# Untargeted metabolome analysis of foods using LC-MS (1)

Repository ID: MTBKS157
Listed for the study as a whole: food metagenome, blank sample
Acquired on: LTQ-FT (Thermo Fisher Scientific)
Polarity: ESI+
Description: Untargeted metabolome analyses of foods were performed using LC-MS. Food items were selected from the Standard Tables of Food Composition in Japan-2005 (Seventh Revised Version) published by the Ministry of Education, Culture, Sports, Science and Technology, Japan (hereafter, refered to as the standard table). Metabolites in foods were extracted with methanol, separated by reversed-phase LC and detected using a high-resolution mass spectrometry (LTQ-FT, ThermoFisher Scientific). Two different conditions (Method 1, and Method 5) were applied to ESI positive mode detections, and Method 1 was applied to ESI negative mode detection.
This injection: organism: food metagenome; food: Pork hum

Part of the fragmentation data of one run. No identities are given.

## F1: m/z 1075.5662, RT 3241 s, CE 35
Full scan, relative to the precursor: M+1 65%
strong (>30%): 962.968 1020.965 1060.297
medium (5-30%): 626.637 683.410 735.165 961.879 964.124 1003.026 1017.582

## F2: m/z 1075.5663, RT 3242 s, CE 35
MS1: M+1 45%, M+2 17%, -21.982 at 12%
strong (>30%): 399.473 495.569 875.025
medium (5-30%): 845.290

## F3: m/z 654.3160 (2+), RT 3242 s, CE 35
strong (>30%): 472.414 540.395 541.420 556.873 587.615 620.443 637.686 701.647 815.131
medium (5-30%): 510.222

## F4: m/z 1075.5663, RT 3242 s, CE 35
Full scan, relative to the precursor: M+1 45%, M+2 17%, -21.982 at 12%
strong (>30%): 404.070 1025.497
medium (5-30%): 332.402 689.344 830.651 931.638

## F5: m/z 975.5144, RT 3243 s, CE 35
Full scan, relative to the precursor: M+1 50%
strong (>30%): 773.304 808.539 848.760 891.539 912.161 933.524 949.463 955.742 963.624 968.071

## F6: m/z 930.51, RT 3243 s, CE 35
strong (>30%): 506.449 663.870 673.146 825.215 856.278 890.690 903.500 912.000 912.729
medium (5-30%): 728.972

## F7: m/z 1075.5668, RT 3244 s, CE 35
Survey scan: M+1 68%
strong (>30%): 599.460 903.659 910.270 946.182 998.513 1008.162 1022.401 1053.502 1064.136
medium (5-30%): 885.250

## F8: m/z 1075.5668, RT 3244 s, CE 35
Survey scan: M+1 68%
strong (>30%): 312.178 543.813

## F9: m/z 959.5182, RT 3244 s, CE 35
strong (>30%): 468.431 680.926 923.557 927.472 931.083 936.556 941.292
medium (5-30%): 560.431 770.272 795.623

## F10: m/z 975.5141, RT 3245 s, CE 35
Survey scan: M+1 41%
strong (>30%): 597.364 615.169 632.765 782.329 794.219 815.477 917.008 944.896 958.997 962.018

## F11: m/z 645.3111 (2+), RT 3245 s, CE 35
strong (>30%): 394.207 476.409 492.458 503.779 550.065 596.180 602.190 773.549 908.179 945.583

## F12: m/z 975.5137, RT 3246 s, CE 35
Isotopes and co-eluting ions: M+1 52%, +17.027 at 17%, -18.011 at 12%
strong (>30%): 507.429 615.378 633.414 828.396 933.479 955.825 957.602 960.544
medium (5-30%): 667.808 813.382
